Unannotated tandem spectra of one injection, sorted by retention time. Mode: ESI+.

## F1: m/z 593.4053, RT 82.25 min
strong (>30%): 593.4033
medium (5-30%): 335.2195 481.2767
weak (<5%): 380.8347 523.6757 580.2219 59.8905 154.9603 200.9851

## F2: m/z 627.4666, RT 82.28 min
strong (>30%): 627.4632
medium (5-30%): 610.4304 612.4389 406.2498 437.3918
weak (<5%): 438.3999 617.0026 309.8559 349.8346

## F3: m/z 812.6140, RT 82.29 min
strong (>30%): 227.2007 199.1694 171.1378 255.2322

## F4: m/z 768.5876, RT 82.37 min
strong (>30%): 227.2006 199.1694
medium (5-30%): 171.1384 255.2318

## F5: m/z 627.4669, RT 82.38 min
strong (>30%): 627.4633
medium (5-30%): 610.4345 406.2490 612.4352
weak (<5%): 438.3956 437.3911 294.8405 395.3497 391.4596 110.8898 359.4060 91.0794

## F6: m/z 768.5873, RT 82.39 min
strong (>30%): 199.1694 227.2006 171.1381 255.2321

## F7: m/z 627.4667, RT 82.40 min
strong (>30%): 627.4625
medium (5-30%): 610.4373 612.4388 406.2490
weak (<5%): 438.3981 437.3902 139.9630 404.9961 101.9714 283.8379

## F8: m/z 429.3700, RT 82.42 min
strong (>30%): 429.3740
medium (5-30%): 411.3618 393.3510 81.0706 175.1123 95.0862
weak (<5%): 85.1020 109.1018 57.0709 69.0709 97.1018 159.1176 253.1953 83.0863 71.0865 123.1178 229.1586 107.0863 225.1654 420.3252 149.1329 131.0863

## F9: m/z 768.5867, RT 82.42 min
strong (>30%): 171.1380 255.2318
medium (5-30%): 199.1693 227.2003

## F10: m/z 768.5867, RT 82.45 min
strong (>30%): 255.2318 171.1381
medium (5-30%): 227.2004 199.1693

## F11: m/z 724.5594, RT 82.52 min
strong (>30%): 255.2318 171.1382 227.2002 199.1691
weak (<5%): 662.8600

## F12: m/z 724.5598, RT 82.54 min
strong (>30%): 171.1380 255.2321
medium (5-30%): 227.2012 199.1695

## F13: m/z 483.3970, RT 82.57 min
strong (>30%): 483.3945
medium (5-30%): 248.2013 315.2441 262.1802 222.2221 465.3848
weak (<5%): 219.1749 241.1120 76.8833

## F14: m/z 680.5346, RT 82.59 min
strong (>30%): 227.2006 199.1693
medium (5-30%): 171.1379 255.2326

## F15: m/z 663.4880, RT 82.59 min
strong (>30%): 469.4156 177.0659
medium (5-30%): 234.2217 224.2010 262.2169 485.4085

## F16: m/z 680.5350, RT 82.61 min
strong (>30%): 227.2009 199.1694 255.2312
medium (5-30%): 171.1380
weak (<5%): 227.2223

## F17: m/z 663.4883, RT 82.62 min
strong (>30%): 469.4163 234.2219 177.0657
medium (5-30%): 224.2011 262.2166 392.7715 523.3873
weak (<5%): 495.3955

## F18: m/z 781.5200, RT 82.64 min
strong (>30%): 781.5157 749.4865
medium (5-30%): 59.0502
weak (<5%): 564.3278 551.8585 180.1040 165.9366

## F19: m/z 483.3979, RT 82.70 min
strong (>30%): 483.3920
medium (5-30%): 248.2002 438.3718 465.3863 236.2009
weak (<5%): 466.3705 477.7942 146.0177

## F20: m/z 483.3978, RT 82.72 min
strong (>30%): 483.3934
medium (5-30%): 438.3737 465.3824 248.2011
weak (<5%): 236.2009 466.3665 355.8956 463.2823 263.2696 457.9262 225.8540 139.0353 231.0009 75.0000

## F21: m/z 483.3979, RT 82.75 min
strong (>30%): 483.3929 438.3744
medium (5-30%): 248.2016 465.3882 466.3690
weak (<5%): 440.5075 268.9864

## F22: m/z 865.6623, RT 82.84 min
strong (>30%): 821.6666
medium (5-30%): 803.6551 865.6598

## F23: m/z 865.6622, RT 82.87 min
strong (>30%): 821.6675
medium (5-30%): 865.6529 803.6531

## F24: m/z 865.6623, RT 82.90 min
strong (>30%): 821.6674
medium (5-30%): 865.6517 803.6459

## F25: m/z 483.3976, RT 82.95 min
strong (>30%): 483.3930
medium (5-30%): 248.2013 465.3857 438.3736 236.1997 466.3683
weak (<5%): 480.2914

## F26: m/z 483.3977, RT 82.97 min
strong (>30%): 483.3940
medium (5-30%): 248.2009 465.3834 236.2012 438.3708 466.3720
weak (<5%): 343.2366 455.3964 125.0586

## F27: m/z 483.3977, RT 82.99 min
strong (>30%): 483.3948
medium (5-30%): 248.2009 465.3838 236.2013
weak (<5%): 438.3741 466.3681 343.2391 96.0454 410.3716 93.9979 68.0095 161.9209 123.0464

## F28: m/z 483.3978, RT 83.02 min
strong (>30%): 483.3947
medium (5-30%): 248.2010 465.3847 236.2012 466.3679
weak (<5%): 438.3703 324.0245 67.0177 178.0764 70.0658 63.8919

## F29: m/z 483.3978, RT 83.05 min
strong (>30%): 483.3943
medium (5-30%): 248.2010 465.3846
weak (<5%): 236.1997 351.4325 68.0362

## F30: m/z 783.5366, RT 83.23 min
strong (>30%): 783.5303 751.5059
medium (5-30%): 768.4979
weak (<5%): 482.0468 497.2848 390.2972 394.7794

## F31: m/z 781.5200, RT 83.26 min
strong (>30%): 781.5176 749.4886
medium (5-30%): 482.2571 773.0015 647.5051 405.2785 314.1018 153.1144
weak (<5%): 67.9760

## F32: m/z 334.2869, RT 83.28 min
strong (>30%): 334.2852
medium (5-30%): 95.0862 81.0708 69.0709 109.1018 252.2323 83.0864 97.1019 293.2585 67.0552 55.0553
weak (<5%): 123.1172 317.2584 111.1173 71.0501 57.0711 211.2057 85.0656 137.1327 124.0874 71.0864 193.1956

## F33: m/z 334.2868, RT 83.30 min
strong (>30%): 334.2853
medium (5-30%): 95.0862 81.0707 69.0709 109.1017 252.2322 83.0864 293.2589 97.1019 67.0552
weak (<5%): 55.0553 123.1172 111.1173 317.2585 211.2055 57.0710 71.0500 137.1328 71.0865 124.0868 85.0656 99.0811

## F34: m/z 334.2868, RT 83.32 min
strong (>30%): 334.2853
medium (5-30%): 95.0863 81.0708 109.1017 252.2323 69.0709 83.0864 67.0553 293.2587 97.1019
weak (<5%): 55.0554 123.1173 317.2587 111.1175 71.0501 57.0710 71.0865 211.2057 137.1324 124.0874 193.1956 85.0656

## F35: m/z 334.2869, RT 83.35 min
strong (>30%): 334.2852
medium (5-30%): 95.0862 81.0707 109.1017 69.0709 252.2321 83.0864 97.1019 293.2586
weak (<5%): 67.0552 123.1171 55.0554 317.2585 111.1176 71.0501 57.0710 211.2059 137.1326 85.0654 71.0864 124.0871 236.2019

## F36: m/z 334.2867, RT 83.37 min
strong (>30%): 334.2853
medium (5-30%): 95.0863 81.0707 109.1018 69.0709 252.2325 83.0864 97.1019 293.2593 67.0552 55.0554
weak (<5%): 123.1172 317.2579 71.0502 111.1174 57.0709 211.2065 137.1327 71.0865 124.0865

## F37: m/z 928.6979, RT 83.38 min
strong (>30%): 227.2007
medium (5-30%): 199.1691 255.2331

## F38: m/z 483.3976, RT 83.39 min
strong (>30%): 483.3947 315.2433
medium (5-30%): 438.3751 248.2015 466.3701
weak (<5%): 473.4945

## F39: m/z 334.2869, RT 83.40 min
strong (>30%): 334.2852
medium (5-30%): 95.0863 81.0707 69.0709 109.1017 83.0863 252.2326 97.1019 67.0553 293.2584 55.0554
weak (<5%): 123.1173 71.0501 111.1174 124.0871 317.2599 211.2053 85.0657 71.0866 57.0710 137.1326 276.2320

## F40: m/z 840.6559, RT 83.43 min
strong (>30%): 840.6524
medium (5-30%): 227.2010 623.4672
weak (<5%): 621.4469 241.9897 749.4664 615.5825 143.8393 543.4515 273.8345 545.3229 174.1830 90.9961 97.9240

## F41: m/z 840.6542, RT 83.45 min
strong (>30%): 840.6522 227.2007
medium (5-30%): 623.4637

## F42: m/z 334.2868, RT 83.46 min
strong (>30%): 334.2851
medium (5-30%): 95.0862 81.0709 69.0708 109.1018 252.2320 83.0863 97.1020 67.0552
weak (<5%): 123.1174 293.2590 55.0553 71.0500 217.9351 96.9197 109.9201 87.0924 60.0740

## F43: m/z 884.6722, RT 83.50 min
strong (>30%): 227.2008
medium (5-30%): 255.2321 199.1693

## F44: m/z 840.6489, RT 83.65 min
strong (>30%): 840.6513 227.2006
medium (5-30%): 199.1691 255.2325 623.4695 171.1383
weak (<5%): 59.0502 283.2624 227.2224

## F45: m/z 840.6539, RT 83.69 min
strong (>30%): 840.6511
medium (5-30%): 227.2014 283.2631 171.1379 623.4706
weak (<5%): 482.2249 732.8690 290.9531 286.2784 789.4833 758.4085 330.8571 199.9977 169.9792 150.1192

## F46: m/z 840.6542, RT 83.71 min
strong (>30%): 840.6503
medium (5-30%): 283.2633 171.1382 623.4686
weak (<5%): 127.0992 641.4918 85.8746 217.8291 85.8670

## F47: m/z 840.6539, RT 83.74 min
strong (>30%): 840.6523
medium (5-30%): 283.2636 171.1383 623.4685
weak (<5%): 59.0501 708.6343 728.6406 621.0761 581.8571 142.9271 257.8446 121.8828

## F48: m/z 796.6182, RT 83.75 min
strong (>30%): 227.2006
medium (5-30%): 255.2320 199.1694

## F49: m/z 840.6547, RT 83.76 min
strong (>30%): 840.6513
medium (5-30%): 171.1387 283.2634
weak (<5%): 623.4688 224.8357 227.2035 99.8913

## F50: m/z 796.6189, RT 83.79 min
strong (>30%): 227.2005
medium (5-30%): 199.1694 255.2321 171.1379 283.2635
weak (<5%): 59.0501

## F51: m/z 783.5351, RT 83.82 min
strong (>30%): 783.5323 751.5037
medium (5-30%): 768.4951 423.1457 252.1349 638.8238 211.7549 545.7187

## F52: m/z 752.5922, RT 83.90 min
strong (>30%): 227.2007
medium (5-30%): 255.2323 199.1693

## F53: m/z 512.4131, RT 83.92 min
strong (>30%): 248.2010 259.1701
medium (5-30%): 452.3904 480.3842 231.1747
weak (<5%): 277.1796

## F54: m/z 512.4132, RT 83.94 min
strong (>30%): 248.2010
medium (5-30%): 259.1701 452.3892 480.3871 231.1761
weak (<5%): 417.0569 131.0971 269.3254

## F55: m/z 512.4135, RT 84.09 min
strong (>30%): 248.2008
medium (5-30%): 452.3881 259.1695 480.3836 249.2048 231.1759

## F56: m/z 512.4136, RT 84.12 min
strong (>30%): 248.2009
medium (5-30%): 452.3872 259.1694 480.3834 249.2044
weak (<5%): 231.1741

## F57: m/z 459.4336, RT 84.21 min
strong (>30%): 442.4048 459.4322
medium (5-30%): 414.4098 302.2472
weak (<5%): 238.2178 288.2337

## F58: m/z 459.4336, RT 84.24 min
strong (>30%): 442.4047 459.4320 414.4095
medium (5-30%): 238.2156
weak (<5%): 302.2466

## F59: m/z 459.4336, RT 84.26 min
strong (>30%): 442.4048 459.4319 414.4096
medium (5-30%): 302.2479 238.2159

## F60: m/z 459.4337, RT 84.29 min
strong (>30%): 442.4048 459.4317
medium (5-30%): 414.4096 302.2469
weak (<5%): 238.2151

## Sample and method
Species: Streptomyces coelicolor
Acquired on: Diones UltiMate 3000
Preparation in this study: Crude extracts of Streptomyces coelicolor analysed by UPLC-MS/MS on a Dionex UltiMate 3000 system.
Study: Streptomyces data August 2019
